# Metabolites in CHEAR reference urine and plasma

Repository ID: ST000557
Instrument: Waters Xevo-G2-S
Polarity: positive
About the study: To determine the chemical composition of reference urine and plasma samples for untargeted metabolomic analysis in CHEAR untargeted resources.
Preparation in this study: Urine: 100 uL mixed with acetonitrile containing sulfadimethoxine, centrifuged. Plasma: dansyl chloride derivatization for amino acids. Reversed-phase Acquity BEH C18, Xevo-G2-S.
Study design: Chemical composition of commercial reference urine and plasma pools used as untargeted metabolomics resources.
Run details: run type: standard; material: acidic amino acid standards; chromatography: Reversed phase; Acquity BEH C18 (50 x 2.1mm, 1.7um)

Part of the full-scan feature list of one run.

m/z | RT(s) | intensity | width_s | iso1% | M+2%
290.024 | 12 | 2.5e3 | 7 | - | -
272.032 | 13 | 8.4e3 | 5 | - | -
125.988 | 14 | 2.1e3 | 5 | - | -
557.278 | 15 | 9.8e3 | 7 | 14 | -
1133.460 | 16 | 2.4e3 | 4 | - | -
296.033 | 19 | 1.8e3 | 14 | - | -
122.097 | 20 | 5.6e3 | 3 | - | -
142.123 | 20 | 3.4e3 | 3 | - | -
156.139 | 20 | 2.9e3 | 4 | - | -
136.111 | 20 | 2.8e3 | 4 | - | -
124.114 | 20 | 2.6e3 | 3 | - | -
578.273 | 22 | 3.4e3 | 10 | - | -
279.094 | 24 | 2.3e3 | 7 | - | -
578.250 | 25 | 5.2e3 | 6 | - | -
118.087 | 25 | 1.8e3 | 8 | - | -
1112.555 | 31 | 1.7e3 | 17 | 45 | -
201.042 | 32 | 3.6e3 | 20 | 8 | 12
203.972 | 38 | 2.6e3 | 20 | - | -
255.010 | 38 | 1.9e3 | 27 | - | -
175.977 | 40 | 3.0e3 | 22 | 9 | -
272.044 | 42 | 2.6e3 | 8 | - | -
271.036 | 43 | 3.1e3 | 19 | - | -
1111.564 | 46 | 5.3e3 | 11 | - | -
1111.583 | 47 | 2.9e3 | 10 | - | -
279.096 | 47 | 2.7e3 | 16 | - | -
558.291 | 47 | 2.5e3 | 11 | 29 | -
558.269 | 47 | 2.3e3 | 10 | - | -
272.032 | 48 | 1.0e4 | 63 | - | -
578.254 | 48 | 7.8e3 | 22 | - | -
137.988 | 48 | 3.3e3 | 51 | 11 | -
274.050 | 50 | 4.5e3 | 45 | - | -
290.021 | 53 | 2.8e3 | 8 | - | -
255.013 | 53 | 2.1e3 | 37 | - | -
158.958 | 54 | 1.8e3 | 5 | - | -
1112.540 | 55 | 5.8e3 | 6 | - | -
271.033 | 55 | 2.9e3 | 19 | - | -
556.276 | 56 | 8.0e4 | 26 | 32 | -
270.035 | 56 | 2.8e4 | 65 | - | -
578.273 | 56 | 5.8e3 | 17 | - | -
1112.567 | 56 | 4.1e3 | 8 | - | -
273.034 | 56 | 1.7e3 | 16 | - | -
579.257 | 58 | 3.1e3 | 10 | - | -
279.094 | 58 | 2.8e3 | 37 | - | -
271.047 | 58 | 2.3e3 | 12 | - | -
558.279 | 59 | 4.0e3 | 37 | - | -
1111.563 | 59 | 3.8e3 | 6 | - | -
556.207 | 60 | 2.7e3 | 4 | - | -
255.010 | 60 | 2.1e3 | 9 | - | -
158.962 | 71 | 3.4e3 | 27 | 21 | -
125.987 | 72 | 2.1e3 | 32 | - | -
279.091 | 73 | 2.4e3 | 8 | - | -
1112.555 | 75 | 2.2e3 | 13 | - | -
1111.592 | 75 | 2.0e3 | 14 | 78 | -
558.283 | 76 | 3.7e3 | 11 | - | -
1112.572 | 80 | 3.0e3 | 9 | - | -
501.113 | 82 | 3.8e4 | 12 | 27 | 9
1112.519 | 82 | 2.5e3 | 22 | - | -
420.156 | 82 | 2.1e3 | 7 | - | -
578.262 | 84 | 7.2e3 | 19 | 30 | -
1111.564 | 84 | 4.5e3 | 16 | - | -
271.039 | 84 | 3.3e3 | 27 | - | -
251.061 | 85 | 1.8e4 | 9 | - | -
1111.526 | 85 | 4.9e3 | 9 | 68 | -
556.214 | 85 | 2.8e3 | 13 | - | -
753.174 | 86 | 3.4e3 | 5 | - | -
250.055 | 86 | 1.8e3 | 13 | - | -
757.199 | 87 | 2.8e3 | 9 | - | -
880.252 | 88 | 2.5e3 | 18 | - | -
155.072 | 88 | 2.0e3 | 18 | - | -
503.128 | 89 | 1.4e4 | 23 | 28 | -
238.049 | 89 | 1.1e4 | 27 | - | -
1005.754 | 89 | 5.0e3 | 10 | - | -
879.709 | 89 | 4.7e3 | 14 | 97 | -
629.674 | 89 | 2.9e3 | 8 | - | -
753.684 | 89 | 1.9e3 | 18 | - | -
1005.251 | 90 | 1.3e4 | 9 | 78 | -
754.724 | 90 | 6.1e3 | 6 | 58 | -
239.043 | 90 | 4.5e3 | 7 | - | -
880.205 | 90 | 3.3e3 | 13 | 81 | -
1173.283 | 90 | 2.3e3 | 7 | 39 | -
251.988 | 90 | 1.9e3 | 5 | - | -
1005.298 | 91 | 3.2e3 | 6 | - | -
879.747 | 91 | 2.9e3 | 10 | - | -
629.652 | 91 | 2.6e3 | 7 | - | -
754.192 | 92 | 6.3e4 | 19 | 52 | -
252.027 | 92 | 6.4e3 | 11 | 22 | 15
154.066 | 92 | 6.3e3 | 28 | - | -
628.683 | 92 | 2.9e3 | 21 | - | -
1173.636 | 92 | 2.1e3 | 8 | 40 | -
505.123 | 92 | 1.8e3 | 17 | - | -
1005.275 | 93 | 9.2e3 | 7 | - | -
1007.250 | 93 | 4.5e3 | 17 | 23 | -
756.223 | 93 | 3.5e3 | 20 | - | -
1005.735 | 93 | 2.6e3 | 18 | - | -
756.685 | 93 | 2.0e3 | 6 | - | -
1130.774 | 93 | 1.9e3 | 17 | 109 | -
629.162 | 95 | 4.9e3 | 17 | - | -
1007.231 | 95 | 2.5e3 | 10 | - | -
252.069 | 96 | 3.4e5 | 28 | 14 | 6
237.046 | 96 | 8.0e4 | 27 | - | -
290.025 | 96 | 5.2e3 | 59 | 13 | -
502.109 | 96 | 1.9e3 | 15 | - | -
755.708 | 97 | 6.6e3 | 7 | - | -
578.247 | 97 | 4.9e3 | 22 | - | -
558.281 | 97 | 4.8e3 | 9 | - | -
236.037 | 97 | 2.6e3 | 19 | - | -
1173.296 | 97 | 2.5e3 | 7 | - | -
754.690 | 98 | 2.0e4 | 16 | - | -
756.189 | 98 | 1.2e4 | 22 | 23 | -
755.679 | 98 | 5.3e3 | 8 | 20 | -
1006.244 | 99 | 7.3e3 | 11 | - | -
1112.557 | 99 | 3.7e3 | 11 | - | -
629.150 | 99 | 2.9e3 | 19 | 42 | -
765.164 | 99 | 2.1e3 | 9 | 95 | -
271.047 | 99 | 1.7e3 | 4 | - | -
879.731 | 100 | 3.8e3 | 8 | - | -
756.177 | 101 | 7.5e3 | 7 | 37 | -
629.178 | 101 | 1.8e3 | 12 | 51 | -
1111.547 | 102 | 8.6e3 | 13 | - | -
558.270 | 102 | 2.7e3 | 11 | - | -
757.201 | 102 | 2.5e3 | 8 | - | -
907.176 | 102 | 2.2e3 | 6 | - | -
765.206 | 102 | 2.1e3 | 12 | - | -
252.030 | 103 | 6.6e3 | 8 | - | -
239.044 | 103 | 4.3e3 | 9 | - | -
781.164 | 103 | 2.0e3 | 13 | 74 | -
272.043 | 103 | 1.9e3 | 12 | - | -
890.717 | 103 | 1.8e3 | 11 | - | -
578.271 | 104 | 5.4e3 | 21 | - | -
279.096 | 104 | 2.1e3 | 10 | - | -
655.116 | 105 | 1.7e3 | 9 | - | -
765.183 | 106 | 2.8e3 | 21 | 64 | 27
906.685 | 106 | 2.5e3 | 13 | - | -
647.638 | 106 | 2.3e3 | 17 | 47 | -
781.147 | 106 | 2.0e3 | 13 | 69 | -
765.698 | 106 | 2.0e3 | 9 | 72 | -
274.050 | 107 | 1.2e4 | 43 | - | -
765.174 | 107 | 3.6e3 | 7 | - | -
558.295 | 107 | 2.2e3 | 11 | - | -
647.626 | 107 | 2.2e3 | 12 | 54 | -
168.081 | 107 | 1.8e3 | 16 | - | -
259.028 | 107 | 1.7e3 | 11 | - | -
1112.546 | 108 | 6.7e3 | 4 | - | -
279.094 | 108 | 2.1e3 | 5 | - | -
278.523 | 108 | 2.1e3 | 18 | 51 | -
655.613 | 108 | 2.0e3 | 9 | - | -
252.006 | 108 | 1.9e3 | 9 | - | -
777.175 | 108 | 1.9e3 | 6 | - | -
301.532 | 108 | 1.9e3 | 8 | 43 | -
598.074 | 108 | 1.8e3 | 20 | - | -
597.063 | 108 | 1.7e3 | 13 | - | -
301.526 | 109 | 2.1e3 | 13 | - | -
776.189 | 110 | 2.6e3 | 7 | - | -
271.037 | 114 | 3.2e3 | 16 | 18 | -
556.276 | 116 | 1.0e5 | 85 | 31 | 7
1111.591 | 116 | 3.2e3 | 9 | 86 | -
296.028 | 116 | 1.7e3 | 10 | - | -
350.984 | 117 | 3.1e3 | 18 | 16 | -
1113.535 | 117 | 1.7e3 | 11 | - | -
236.074 | 118 | 1.3e4 | 14 | 16 | -
578.257 | 118 | 9.1e3 | 39 | - | -
1111.525 | 118 | 4.7e3 | 9 | - | -
272.032 | 119 | 7.2e3 | 51 | - | -
255.010 | 121 | 1.9e3 | 32 | - | -
1112.530 | 123 | 5.1e3 | 12 | - | -
279.094 | 123 | 3.2e3 | 13 | - | -
579.260 | 123 | 3.1e3 | 27 | - | -
274.048 | 126 | 6.9e3 | 7 | - | -
1111.549 | 126 | 6.6e3 | 13 | - | -
556.219 | 127 | 4.0e3 | 22 | - | -
272.042 | 128 | 2.5e3 | 8 | - | -
274.053 | 135 | 5.7e3 | 8 | - | -
1112.551 | 135 | 5.6e3 | 6 | 32 | 6
1111.594 | 135 | 2.1e3 | 25 | - | -
271.037 | 137 | 2.6e3 | 24 | - | -
279.097 | 139 | 2.8e3 | 8 | - | -
350.982 | 139 | 2.2e3 | 9 | - | -
290.017 | 140 | 1.9e3 | 8 | - | -
170.118 | 142 | 3.6e3 | 11 | 13 | -
1112.545 | 144 | 4.8e3 | 7 | - | -
279.091 | 145 | 2.5e3 | 13 | - | -
1111.521 | 146 | 3.6e3 | 18 | - | -
558.278 | 147 | 3.4e3 | 4 | 17 | -
296.032 | 147 | 2.7e3 | 15 | - | -
558.271 | 152 | 3.7e3 | 5 | - | -
1112.565 | 152 | 2.9e3 | 9 | 38 | -
305.152 | 152 | 2.6e3 | 4 | - | -
558.302 | 152 | 1.9e3 | 7 | - | -
272.027 | 154 | 3.3e3 | 10 | - | -
272.032 | 156 | 6.0e3 | 38 | - | -
254.070 | 156 | 2.0e3 | 19 | - | -
296.036 | 157 | 2.2e3 | 5 | - | -
350.990 | 157 | 1.8e3 | 8 | - | -
1111.539 | 161 | 7.8e3 | 18 | - | -
280.063 | 161 | 2.8e3 | 7 | - | -
579.261 | 161 | 2.2e3 | 18 | - | -
271.040 | 161 | 1.9e3 | 8 | - | -
290.024 | 165 | 2.7e3 | 25 | - | -
296.033 | 166 | 2.4e3 | 16 | - | -
558.279 | 167 | 4.9e3 | 15 | - | -
1112.585 | 169 | 2.1e3 | 6 | - | -
279.092 | 170 | 3.1e3 | 23 | - | -
290.032 | 170 | 2.3e3 | 16 | - | -
579.254 | 170 | 2.0e3 | 9 | - | -
182.986 | 170 | 1.7e3 | 22 | - | -
1111.544 | 171 | 9.9e3 | 8 | - | -
578.258 | 171 | 6.0e3 | 11 | - | -
125.987 | 171 | 3.1e3 | 71 | - | -
556.200 | 171 | 1.8e3 | 27 | - | -
1111.569 | 172 | 6.5e3 | 10 | - | -
1111.524 | 172 | 5.1e3 | 12 | 98 | 24
556.222 | 172 | 3.6e3 | 14 | - | -
350.987 | 172 | 2.1e3 | 21 | - | -
1111.595 | 173 | 2.2e3 | 15 | - | -
152.107 | 174 | 1.7e3 | 5 | - | -
254.066 | 175 | 2.4e3 | 21 | 19 | -
271.037 | 176 | 2.4e3 | 5 | - | -
558.284 | 178 | 3.1e3 | 9 | - | -
296.028 | 178 | 2.0e3 | 7 | - | -
167.013 | 184 | 2.2e3 | 68 | - | -
388.255 | 187 | 2.2e3 | 4 | - | -
279.094 | 192 | 3.2e3 | 13 | - | -
272.033 | 197 | 5.1e3 | 30 | - | -
167.011 | 197 | 2.4e3 | 16 | - | -
579.274 | 199 | 1.9e3 | 4 | - | -
558.280 | 201 | 3.5e3 | 13 | 16 | -
1112.585 | 201 | 2.2e3 | 17 | - | -
556.198 | 201 | 1.7e3 | 25 | - | -
1111.528 | 206 | 5.0e3 | 33 | - | -
1111.580 | 207 | 2.8e3 | 11 | - | -
578.255 | 209 | 5.5e3 | 27 | - | -
182.986 | 213 | 1.8e3 | 26 | - | -
375.077 | 218 | 4.8e3 | 7 | - | -
186.957 | 218 | 2.2e3 | 59 | - | -
296.030 | 219 | 3.1e3 | 11 | - | -
501.113 | 221 | 2.1e3 | 40 | 36 | 22
1112.568 | 222 | 3.2e3 | 13 | - | -
186.961 | 222 | 2.0e3 | 11 | - | -
366.112 | 223 | 3.5e4 | 5 | - | -
456.124 | 223 | 1.0e4 | 4 | - | -
388.091 | 223 | 6.3e3 | 4 | - | -
228.567 | 223 | 5.5e3 | 4 | - | -
118.087 | 226 | 2.1e3 | 130 | - | -
253.072 | 229 | 6.8e3 | 34 | - | -
578.283 | 230 | 1.7e3 | 11 | 36 | -
252.037 | 232 | 1.7e3 | 14 | - | -
1112.544 | 233 | 3.9e3 | 17 | - | -
558.276 | 233 | 3.5e3 | 25 | - | -
578.267 | 234 | 5.4e3 | 18 | - | -
272.033 | 234 | 4.6e3 | 12 | - | -
558.284 | 234 | 3.5e3 | 16 | - | -
186.952 | 236 | 1.8e3 | 18 | - | -
359.074 | 242 | 1.6e4 | 8 | 16 | -
1112.557 | 243 | 6.6e3 | 13 | - | -
254.080 | 244 | 2.9e3 | 7 | - | -
238.048 | 244 | 1.7e3 | 19 | - | -
251.085 | 245 | 4.4e5 | 4 | - | -
236.062 | 245 | 5.2e4 | 4 | - | -
250.077 | 245 | 1.3e4 | 5 | - | -
157.077 | 245 | 5.3e3 | 4 | - | -
238.054 | 245 | 3.1e3 | 6 | - | -
279.093 | 245 | 3.0e3 | 85 | - | -
154.064 | 245 | 2.4e3 | 9 | - | -
237.073 | 246 | 2.5e3 | 5 | - | -
186.956 | 247 | 2.2e3 | 25 | - | -
271.033 | 247 | 1.7e3 | 8 | - | -
252.069 | 248 | 5.1e4 | 36 | - | -
558.272 | 248 | 3.0e3 | 19 | - | -
254.063 | 248 | 2.4e3 | 9 | - | -
172.112 | 248 | 2.1e3 | 52 | - | -
290.020 | 248 | 1.8e3 | 8 | - | -
274.050 | 249 | 7.4e3 | 143 | 12 | -
556.197 | 249 | 2.2e3 | 17 | - | -
272.032 | 251 | 4.1e3 | 41 | - | -
118.086 | 251 | 2.1e3 | 12 | - | -
409.154 | 252 | 5.0e4 | 4 | 23 | -
431.135 | 252 | 1.4e4 | 4 | - | -
339.101 | 253 | 7.3e4 | 4 | 16 | -
350.980 | 254 | 1.8e3 | 15 | - | -
399.103 | 255 | 1.6e4 | 3 | - | -
421.092 | 255 | 3.2e3 | 4 | - | -
1111.566 | 256 | 5.7e3 | 46 | - | -
578.257 | 256 | 5.1e3 | 16 | - | -
290.023 | 256 | 2.3e3 | 10 | - | -
1112.534 | 257 | 4.5e3 | 12 | 31 | 11
1111.599 | 257 | 1.7e3 | 15 | - | -
1111.529 | 259 | 3.9e3 | 29 | - | -
558.301 | 259 | 2.1e3 | 17 | - | -
578.249 | 260 | 3.9e3 | 14 | - | -
350.986 | 260 | 2.8e3 | 19 | - | -
271.040 | 260 | 1.8e3 | 6 | - | -
1112.575 | 260 | 1.7e3 | 10 | 58 | 22
296.033 | 263 | 3.3e3 | 63 | - | -
167.014 | 263 | 2.8e3 | 68 | - | -
271.037 | 265 | 1.7e3 | 10 | - | -
399.102 | 266 | 1.7e4 | 4 | - | -
290.028 | 267 | 2.1e3 | 20 | - | -
365.116 | 268 | 1.4e5 | 4 | 19 | -
387.098 | 268 | 1.7e4 | 4 | - | -
368.098 | 268 | 2.7e3 | 4 | - | -
182.986 | 271 | 1.8e3 | 20 | - | -
501.114 | 273 | 1.9e3 | 23 | - | -
350.983 | 281 | 1.8e3 | 14 | - | -
353.116 | 283 | 6.6e4 | 3 | 19 | -
157.089 | 284 | 2.1e3 | 6 | - | -
309.090 | 285 | 1.7e5 | 4 | 17 | -
1111.564 | 285 | 5.0e3 | 4 | - | -
194.118 | 289 | 2.1e3 | 43 | - | -
296.032 | 289 | 1.9e3 | 8 | - | -
141.959 | 289 | 1.8e3 | 9 | - | -
271.036 | 289 | 1.7e3 | 14 | - | -
556.277 | 290 | 9.0e4 | 30 | 32 | 5
579.270 | 290 | 2.0e3 | 7 | - | -
1111.544 | 291 | 1.0e4 | 15 | 39 | 18
415.132 | 294 | 1.6e5 | 3 | 23 | -
578.244 | 295 | 1.8e3 | 5 | - | -
323.106 | 296 | 2.2e5 | 4 | 17 | 6
309.086 | 296 | 1.7e3 | 7 | - | -
141.957 | 299 | 2.0e3 | 4 | - | -
237.045 | 300 | 3.0e3 | 12 | - | -
1111.526 | 301 | 5.3e3 | 10 | 96 | -
279.092 | 301 | 3.5e3 | 54 | - | -
323.106 | 302 | 1.7e5 | 3 | 16 | 2
345.086 | 302 | 3.2e3 | 5 | - | -
367.068 | 302 | 2.2e3 | 8 | - | -
167.013 | 306 | 5.2e3 | 37 | - | -
272.033 | 306 | 4.1e3 | 18 | - | -
265.100 | 315 | 2.1e4 | 4 | - | -
337.121 | 316 | 3.3e5 | 3 | 17 | -
359.102 | 316 | 2.1e4 | 3 | - | -
1111.530 | 317 | 5.7e3 | 10 | 90 | 23
1112.572 | 317 | 4.2e3 | 10 | - | -
1112.531 | 317 | 3.6e3 | 8 | 36 | 12
673.243 | 317 | 3.5e3 | 5 | - | -
558.269 | 319 | 2.8e3 | 18 | - | -
558.294 | 319 | 2.3e3 | 10 | - | -
1111.586 | 320 | 3.9e3 | 23 | - | -
323.106 | 322 | 3.5e5 | 4 | - | -
337.122 | 322 | 2.5e5 | 4 | - | -
157.088 | 322 | 4.2e3 | 4 | - | -
156.081 | 322 | 3.5e3 | 5 | - | -
168.080 | 322 | 3.0e3 | 8 | - | -
128.063 | 322 | 3.0e3 | 4 | - | -
154.065 | 322 | 2.9e3 | 4 | - | -
170.098 | 322 | 2.3e3 | 6 | - | -
115.056 | 322 | 2.3e3 | 6 | - | -
578.255 | 323 | 5.7e3 | 10 | - | -
200.107 | 325 | 1.1e4 | 4 | - | -
1111.558 | 326 | 8.2e3 | 12 | - | -
141.959 | 326 | 2.7e3 | 37 | - | -
194.120 | 326 | 2.0e3 | 5 | - | -
1112.529 | 327 | 4.1e3 | 8 | - | -
236.940 | 327 | 1.8e3 | 9 | - | -
286.032 | 330 | 2.0e3 | 8 | - | -
349.122 | 331 | 3.5e5 | 3 | 19 | 7
335.142 | 331 | 2.7e4 | 3 | - | -
357.122 | 331 | 8.7e3 | 3 | - | -
1112.561 | 331 | 5.0e3 | 5 | - | -
168.081 | 331 | 3.6e3 | 4 | - | -
371.104 | 332 | 4.4e4 | 3 | - | -
246.243 | 332 | 6.2e3 | 6 | - | -
154.066 | 332 | 4.5e3 | 4 | - | -
170.094 | 332 | 2.0e3 | 8 | - | -
158.962 | 335 | 8.0e3 | 179 | - | -
296.033 | 335 | 2.5e3 | 22 | - | -
558.292 | 336 | 2.8e3 | 8 | - | -
351.137 | 338 | 3.0e5 | 4 | - | -
383.110 | 338 | 1.5e5 | 3 | 19 | -
578.247 | 338 | 2.7e3 | 8 | 20 | -
168.081 | 338 | 2.1e3 | 4 | - | -
250.178 | 341 | 7.0e3 | 5 | - | -
578.257 | 341 | 2.9e3 | 13 | - | -
365.117 | 342 | 1.6e4 | 3 | - | -
228.195 | 342 | 4.8e3 | 6 | - | -
182.986 | 343 | 3.4e3 | 117 | - | -
443.179 | 345 | 1.1e5 | 3 | - | -
442.174 | 345 | 1.7e4 | 3 | - | -
272.031 | 346 | 5.4e3 | 34 | - | -
558.281 | 346 | 3.9e3 | 5 | 14 | -
118.087 | 349 | 2.2e3 | 60 | - | -
184.982 | 349 | 2.1e3 | 9 | - | -
194.118 | 350 | 2.1e3 | 26 | 22 | -
271.038 | 350 | 1.8e3 | 23 | - | -
137.988 | 352 | 1.0e4 | 146 | - | -
274.050 | 352 | 4.0e3 | 33 | - | -
296.029 | 352 | 2.6e3 | 9 | - | -
1112.561 | 354 | 3.5e3 | 12 | - | -
399.138 | 355 | 3.9e5 | 4 | - | -
379.132 | 355 | 8.1e4 | 3 | - | -
558.296 | 355 | 1.7e3 | 22 | - | -
365.153 | 356 | 3.9e5 | 6 | - | -
350.130 | 356 | 5.1e3 | 6 | 35 | -
279.117 | 358 | 1.0e6 | 3 | 16 | 6
157.089 | 358 | 2.6e4 | 4 | 12 | -
264.093 | 358 | 1.9e4 | 3 | - | -
156.081 | 358 | 1.6e4 | 5 | - | -
387.135 | 358 | 1.6e4 | 5 | - | -
128.062 | 358 | 1.2e4 | 5 | - | -
115.055 | 358 | 6.3e3 | 5 | - | -
557.225 | 358 | 6.2e3 | 7 | - | -
